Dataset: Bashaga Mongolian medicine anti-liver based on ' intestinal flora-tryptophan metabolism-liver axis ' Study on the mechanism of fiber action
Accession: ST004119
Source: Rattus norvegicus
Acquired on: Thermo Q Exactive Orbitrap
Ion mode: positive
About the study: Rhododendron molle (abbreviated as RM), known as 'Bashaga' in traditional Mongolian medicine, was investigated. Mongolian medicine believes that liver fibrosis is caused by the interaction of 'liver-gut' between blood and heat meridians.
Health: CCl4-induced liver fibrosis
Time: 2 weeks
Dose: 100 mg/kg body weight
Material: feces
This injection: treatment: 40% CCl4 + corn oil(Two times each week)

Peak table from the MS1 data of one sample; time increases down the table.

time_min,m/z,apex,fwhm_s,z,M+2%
5.29,405.311,1.0e6,11,-,-
5.29,286.274,5.7e5,17,-,-
5.29,382.222,5.3e5,13,-,-
5.29,231.174,4.2e5,22,-,-
5.29,429.336,3.1e5,24,-,-
5.29,184.003,2.9e5,54,-,-
5.29,318.688,2.4e5,11,-,-
5.29,225.148,2.3e5,13,-,-
5.29,381.262,2.2e5,35,-,-
5.29,220.154,2.2e5,52,-,-
5.33,313.237,1.4e6,13,1,-
5.33,593.332,8.6e5,9,1,-
5.33,309.279,7.2e5,11,-,-
5.33,393.315,6.6e5,13,1,-
5.33,150.027,5.5e5,15,-,-
5.33,190.050,4.3e5,15,-,-
5.33,111.522,4.3e5,32,-,-
5.33,211.169,2.9e5,11,-,-
5.33,121.029,2.4e5,22,-,-
5.33,172.206,2.2e5,46,-,-
5.36,517.316,2.2e6,11,-,-
5.36,228.196,2.0e6,11,-,-
5.36,513.355,2.0e6,17,1,-
5.36,499.304,1.5e6,11,1,-
5.36,617.330,1.4e6,9,-,-
5.36,421.310,1.3e6,24,1,-
5.36,471.311,1.1e6,30,-,-
5.36,298.274,1.1e6,15,-,-
5.36,363.300,1.1e6,13,-,-
5.36,456.356,1.1e6,11,-,-
5.36,207.174,1.0e6,13,-,-
5.36,219.174,9.7e5,17,-,-
5.36,193.159,7.2e5,15,-,-
5.36,453.303,6.9e5,11,-,-
5.36,463.315,5.7e5,9,-,-
5.36,491.374,5.4e5,9,-,-
5.36,801.308,4.8e5,9,-,-
5.36,250.178,4.5e5,13,-,-
5.36,461.362,4.3e5,20,-,-
5.36,233.190,4.1e5,20,-,-
5.36,259.205,3.2e5,15,-,-
5.36,245.190,2.9e5,28,-,-
5.36,467.277,2.9e5,9,-,-
5.36,395.331,2.8e5,13,-,-
5.36,449.304,2.4e5,15,-,-
5.36,413.341,2.4e5,11,-,-
5.36,191.179,2.0e5,11,-,-
5.40,433.331,2.3e6,11,1,-
5.40,353.230,2.0e6,20,1,-
5.40,295.227,1.9e6,20,1,-
5.40,280.263,1.3e6,15,-,-
5.40,467.315,1.1e6,32,1,-
5.40,459.310,7.3e5,130,1,-
5.40,325.695,6.6e5,9,2,-
5.40,539.298,6.1e5,9,-,-
5.40,629.402,6.0e5,13,-,-
5.40,455.277,5.6e5,43,-,-
5.40,505.298,5.1e5,13,-,-
5.40,359.258,3.5e5,24,-,-
5.40,849.328,3.4e5,9,-,-
5.40,409.256,3.4e5,11,-,-
5.40,482.348,2.6e5,11,-,-
5.40,239.164,2.2e5,41,-,-
5.40,507.293,2.2e5,50,-,-
5.40,489.283,2.0e5,48,-,-
5.40,361.273,1.7e5,11,-,-
5.44,277.216,2.0e6,13,1,-
5.44,404.327,1.2e6,11,-,-
5.44,441.300,1.0e6,20,-,-
5.44,277.180,5.6e5,22,-,-
5.44,448.390,5.4e5,11,-,-
5.44,688.374,4.1e5,17,-,-
5.44,427.357,3.7e5,52,-,-
5.44,533.382,3.0e5,54,-,-
5.44,124.039,2.0e5,87,-,-
5.47,295.190,7.9e5,9,-,-
5.47,403.284,5.3e5,11,-,-
5.47,461.289,4.5e5,17,-,-
5.51,429.261,2.0e6,15,1,-
5.51,529.273,8.1e5,11,-,-
5.51,460.288,7.4e5,13,-,-
5.51,499.339,5.6e5,26,-,-
5.51,237.185,5.4e5,15,-,-
5.51,531.273,4.7e5,15,-,-
5.51,412.291,4.6e5,15,-,-
5.51,401.231,4.4e5,52,-,-
5.51,653.256,4.3e5,9,-,-
5.51,602.410,4.1e5,15,-,-
5.51,448.314,3.7e5,19,-,-
5.51,488.307,3.2e5,32,-,-
5.51,531.293,3.1e5,15,-,-
5.51,153.011,3.0e5,78,-,-
5.51,407.241,2.7e5,11,-,-
5.51,313.216,2.5e5,11,-,-
5.51,183.010,2.2e5,52,-,-
5.51,465.322,2.2e5,24,-,-
5.55,302.305,1.3e6,9,-,-
5.55,424.389,8.6e5,13,-,-
5.55,416.314,8.4e5,17,-,-
5.55,531.365,8.0e5,46,1,-
5.55,462.236,7.9e5,9,-,-
5.55,256.263,7.2e5,9,-,-
5.55,119.086,6.8e5,20,-,-
5.55,440.254,6.3e5,9,-,-
5.55,411.358,4.7e5,9,-,-
5.55,533.345,3.9e5,20,-,-
5.55,172.956,3.8e5,46,-,-
5.55,107.086,3.7e5,22,-,-
5.55,355.245,3.0e5,9,-,-
5.55,463.266,2.3e5,36,-,-
5.55,493.314,2.2e5,37,-,-
5.58,462.303,1.5e6,15,1,-
5.58,223.133,1.4e6,9,-,-
5.58,459.283,1.3e6,9,-,-
5.58,598.337,1.1e6,9,-,-
5.58,437.302,8.1e5,13,-,-
5.58,324.202,5.6e5,9,-,-
5.62,332.315,8.9e5,13,-,-
5.62,395.294,8.2e5,13,-,-
5.62,146.060,2.0e5,52,-,-
5.65,344.316,1.6e6,8,-,-
5.65,443.240,1.5e6,11,-,-
5.65,110.522,8.0e5,17,-,-
5.65,427.245,8.0e5,11,-,-
5.65,287.200,7.7e5,19,-,-
5.65,504.311,6.8e5,21,-,-
5.65,535.324,6.7e5,11,-,-
5.65,618.303,6.0e5,8,-,-
5.65,109.101,5.6e5,22,-,-
5.65,159.969,4.5e5,15,-,-
5.65,157.101,4.5e5,17,-,-
5.65,259.169,4.3e5,8,-,-
5.65,497.287,4.2e5,11,-,-
5.65,447.346,3.4e5,78,-,-
5.69,257.226,2.3e6,11,1,-
5.69,488.245,2.2e6,11,1,73
5.69,185.132,1.8e6,11,-,-
5.69,217.195,1.7e6,8,-,-
5.69,187.148,1.7e6,11,-,-
5.69,301.215,1.6e6,11,1,-
5.69,145.101,1.6e6,13,-,-
5.69,487.304,1.5e6,19,-,-
5.69,249.185,1.4e6,11,-,-
5.69,229.159,1.4e6,8,-,-
5.69,169.122,1.4e6,11,-,-
5.69,413.266,1.3e6,8,-,-
5.69,193.122,1.3e6,13,-,-
5.69,131.086,1.3e6,8,-,-
5.69,514.322,1.3e6,15,-,-
5.69,297.257,1.3e6,11,-,-
5.69,620.318,1.2e6,13,1,-
5.69,427.320,1.2e6,19,1,-
5.69,445.294,1.2e6,11,-,-
5.69,209.154,1.2e6,13,-,-
5.69,163.112,1.1e6,11,-,-
5.69,525.318,1.1e6,8,-,-
5.69,167.107,1.1e6,8,-,-
5.69,211.148,1.1e6,8,-,-
5.69,315.232,1.0e6,8,-,-
5.69,291.231,1.0e6,11,-,-
5.69,173.132,9.9e5,19,-,-
5.69,545.344,9.1e5,15,-,-
5.69,412.245,8.8e5,11,-,-
5.69,177.127,8.8e5,8,-,-
5.69,355.191,8.5e5,8,-,-
5.69,517.350,8.1e5,11,-,-
5.69,427.284,8.0e5,13,-,-
5.69,263.200,7.8e5,11,-,-
5.69,464.358,7.7e5,11,-,-
5.69,205.159,7.5e5,15,-,-
5.69,171.117,7.3e5,8,-,-
5.69,151.112,7.3e5,13,-,-
5.69,469.292,7.1e5,13,-,-
5.69,485.287,6.9e5,11,-,-
5.69,409.345,6.8e5,19,-,-
5.69,483.309,6.8e5,15,-,-
5.69,125.986,6.5e5,60,-,-
5.69,403.247,6.4e5,15,-,-
5.69,273.185,6.3e5,11,-,-
5.69,117.070,6.1e5,11,-,-
5.69,241.195,6.0e5,15,-,-
5.69,519.365,6.0e5,15,-,-
5.69,143.085,5.8e5,8,-,-
5.69,153.091,3.3e5,19,-,-
5.69,481.293,3.2e5,11,-,-
5.69,326.305,2.5e5,13,-,-
5.69,311.237,2.4e5,13,-,-
5.72,608.420,1.8e6,8,-,-
5.72,299.258,1.7e6,8,-,-
5.72,501.319,1.5e6,13,1,-
5.72,497.324,1.4e6,11,-,-
5.72,167.013,1.2e6,17,-,-
5.72,875.476,1.1e6,8,-,-
5.72,529.350,1.1e6,26,-,-
5.72,223.169,1.0e6,8,-,-
5.72,511.340,7.9e5,13,-,-
5.72,445.256,7.3e5,8,-,-
5.72,357.461,6.7e5,11,-,-
5.72,123.117,6.5e5,11,-,-
5.72,189.127,6.2e5,13,-,-
5.72,481.277,6.2e5,11,-,-
5.72,273.221,6.1e5,19,-,-
5.72,487.237,5.9e5,11,-,-
5.72,515.334,5.8e5,11,-,-
5.72,417.335,5.7e5,19,-,-
5.72,191.143,5.2e5,34,-,-
5.72,257.190,5.1e5,8,-,-
5.72,579.350,4.9e5,21,-,-
5.72,412.233,4.8e5,28,-,-
5.72,227.179,4.7e5,11,-,-
5.72,515.298,4.6e5,8,-,-
5.72,584.327,4.5e5,21,-,-
5.72,679.437,4.5e5,28,-,-
5.72,531.329,4.2e5,13,-,-
5.72,513.319,4.1e5,13,-,-
5.72,213.164,3.8e5,47,-,-
5.72,215.143,3.7e5,21,-,-
5.72,115.054,2.5e5,21,-,-
5.72,430.303,2.3e5,45,-,-
5.72,336.238,2.1e5,76,-,-
5.72,400.329,1.9e5,19,-,-
5.76,445.331,1.1e6,19,-,-
5.76,328.284,8.8e5,8,-,-
5.76,387.289,6.8e5,13,-,-
5.76,162.055,5.4e5,24,-,-
5.76,473.289,4.5e5,26,-,-
5.76,102.536,4.3e5,93,-,-
5.76,495.308,4.1e5,13,-,-
5.76,681.452,3.3e5,17,-,-
5.79,158.154,1.2e6,9,-,-
5.79,464.319,6.9e5,13,-,-
5.79,475.378,5.8e5,9,-,-
5.79,446.309,4.6e5,11,-,-
5.83,421.346,2.3e6,9,1,-
5.83,330.300,2.1e6,9,-,-
5.83,177.164,2.0e6,13,-,-
5.83,635.319,2.0e6,11,1,-
5.83,317.247,1.1e6,9,-,-
5.83,432.309,7.4e5,9,-,-
5.83,315.168,6.4e5,9,-,-
5.83,293.185,5.8e5,9,-,-
5.83,389.319,4.9e5,15,-,-
5.83,467.338,4.8e5,21,-,-
5.83,233.190,4.4e5,21,-,-
5.83,231.174,4.2e5,9,-,-
5.83,221.190,3.8e5,9,-,-
5.83,206.190,3.6e5,9,-,-
5.86,305.185,1.7e6,9,1,-
5.86,225.148,1.5e6,9,-,-
5.86,488.373,1.5e6,9,1,-
5.86,470.363,1.2e6,9,-,-
5.86,318.159,7.6e5,9,-,-
5.86,395.294,7.4e5,11,-,-
5.86,414.309,5.3e5,13,-,-
5.86,346.658,4.0e5,9,-,-
5.86,755.490,3.8e5,9,-,-
5.86,655.278,3.7e5,11,-,-
5.86,200.227,3.6e5,17,-,-
5.86,446.334,3.6e5,13,-,-
5.86,746.416,3.5e5,13,-,-
5.86,120.081,3.5e5,11,-,-
5.86,593.332,3.4e5,21,-,-
5.86,694.309,2.9e5,9,-,-
5.86,405.263,2.7e5,15,-,-
5.86,379.299,2.4e5,26,-,-
5.86,191.179,2.3e5,17,-,-
5.90,473.325,2.4e6,26,1,-
5.90,558.384,2.3e6,13,1,-
5.90,522.358,1.3e6,15,-,-
5.90,540.368,9.0e5,9,-,-
5.90,504.347,8.1e5,9,1,-
5.90,380.327,7.1e5,9,-,-
5.90,401.337,6.8e5,9,-,-
5.90,240.268,6.8e5,11,-,-
5.90,422.310,5.6e5,11,-,-
5.90,193.086,2.6e5,11,-,-
5.90,305.211,2.1e5,13,-,-
5.90,326.196,2.1e5,54,-,-
5.94,167.070,6.2e5,9,-,-
5.97,448.324,2.2e6,11,1,-
5.97,437.305,1.9e6,11,1,-
5.97,455.315,1.8e6,32,1,-
5.97,431.277,1.3e6,11,-,-
5.97,351.337,8.2e5,6,-,-
5.97,470.275,7.6e5,17,-,-
5.97,465.300,5.4e5,11,-,-
5.97,413.266,5.3e5,11,-,-
5.97,331.677,4.4e5,6,-,-
5.97,327.268,3.7e5,11,-,-
5.97,541.356,3.4e5,11,-,-
5.97,200.247,3.4e5,19,-,-
5.97,299.237,3.2e5,17,-,-
5.97,563.338,2.7e5,11,-,-
5.97,442.301,1.9e5,45,-,-
5.97,136.022,1.8e5,76,-,-
5.97,381.263,1.7e5,11,-,-
6.01,396.311,2.0e6,9,-,-
6.01,284.331,1.6e6,13,1,-
6.01,466.335,1.6e6,26,-,-
6.01,277.180,1.4e6,9,-,-
6.01,403.295,1.2e6,9,-,-
6.01,455.352,1.1e6,22,-,-
6.01,443.288,9.7e5,11,1,-
6.01,473.363,8.2e5,11,1,-
6.01,256.146,7.5e5,9,-,-
6.01,411.326,6.2e5,11,-,-
6.01,315.232,5.7e5,9,-,-
6.01,388.305,4.9e5,19,-,-
6.01,316.321,4.3e5,11,-,-
6.01,447.309,4.2e5,34,-,-
6.01,407.279,3.8e5,11,-,-
6.01,263.164,3.7e5,17,-,-
6.01,199.988,2.6e5,86,-,-
6.01,343.227,2.4e5,15,-,-
6.01,557.341,2.3e5,9,-,-
6.01,554.431,2.1e5,13,-,-
6.01,237.148,2.1e5,61,-,-
6.01,367.247,1.8e5,19,-,-
6.01,439.284,1.8e5,19,-,-
6.01,398.314,1.7e5,19,-,-
6.01,481.295,1.6e5,9,-,-
6.04,369.347,9.3e5,6,-,-
6.04,156.120,8.9e5,34,-,-
6.04,556.363,8.8e5,6,-,-
6.04,399.212,7.5e5,11,-,-
6.04,383.328,6.1e5,15,-,-
6.04,405.312,6.0e5,11,-,-
6.04,440.324,4.6e5,19,-,-
6.04,132.081,4.2e5,13,-,-
6.04,537.340,4.1e5,13,-,-
6.04,416.324,3.4e5,24,-,-
6.04,475.251,2.8e5,9,-,-
6.04,660.452,2.0e5,13,-,-
6.04,333.205,2.0e5,32,-,-
6.04,549.376,1.7e5,32,-,-
6.04,289.180,1.6e5,15,-,-
6.08,337.252,1.2e6,13,-,-
6.08,107.086,9.2e5,15,-,-
6.08,200.228,3.0e5,30,-,-
6.08,403.284,2.9e5,24,-,-
6.08,155.993,2.3e5,30,-,-
6.08,498.325,2.0e5,17,-,-
6.08,111.969,1.7e5,13,-,-
6.08,349.237,1.6e5,13,-,-
6.12,337.235,2.3e6,11,-,-
6.12,315.253,2.1e6,11,-,-
6.12,261.221,6.0e5,11,-,-
6.12,254.284,2.4e5,9,-,-
6.12,312.289,2.2e5,9,-,-
6.15,421.307,1.8e6,17,-,-
6.15,582.342,1.4e6,13,1,-
6.15,356.279,1.2e6,9,-,-
6.15,406.343,1.2e6,11,-,-
6.15,272.294,6.7e5,17,-,-
6.15,122.547,6.5e5,134,-,-
6.15,172.170,3.8e5,11,-,-
6.15,301.252,2.8e5,34,-,-
6.15,137.060,2.4e5,11,-,-
6.15,283.242,2.3e5,30,-,-
6.15,111.541,1.6e5,26,-,-
6.19,572.363,1.3e6,13,1,-
6.19,329.247,1.2e6,11,-,-
6.19,243.211,1.1e6,15,1,-
6.19,437.341,9.3e5,22,1,-
6.19,281.247,7.6e5,20,-,-
6.19,382.243,5.0e5,15,-,-
6.19,513.319,4.5e5,13,-,-
6.19,347.258,4.3e5,9,-,-
6.19,642.369,4.3e5,26,-,-
6.19,415.284,4.2e5,19,-,-
6.19,110.522,4.0e5,56,-,-
6.19,200.247,3.9e5,71,-,-
6.19,245.226,3.4e5,15,-,-
6.19,577.318,3.3e5,13,-,-
6.19,432.319,3.0e5,22,-,-
6.19,321.242,2.8e5,39,-,-
6.19,464.421,2.8e5,9,-,-
6.19,307.263,2.7e5,22,-,-
6.19,179.143,2.3e5,17,-,-
6.19,433.294,1.8e5,15,-,-
6.19,561.340,1.7e5,19,-,-
6.19,513.300,1.7e5,13,-,-
6.19,351.215,1.7e5,41,-,-
6.22,415.320,1.4e6,28,-,-
6.22,426.405,1.2e6,13,1,-
6.22,484.275,9.6e5,11,-,-
6.22,229.195,6.3e5,20,-,-
6.22,304.300,6.2e5,9,-,-
6.22,492.353,6.1e5,11,-,-
6.22,330.263,5.2e5,13,-,-
6.22,195.138,4.9e5,17,-,-
6.22,400.329,2.4e5,17,-,-
6.22,220.154,2.4e5,82,-,-
6.22,530.352,2.1e5,34,-,-
6.26,441.372,1.6e6,11,-,-
6.26,317.247,1.3e6,11,-,-
6.26,256.300,1.0e6,13,-,-
6.26,423.362,1.0e6,11,-,-
6.26,311.698,9.4e5,11,-,-
6.26,231.174,6.6e5,13,-,-
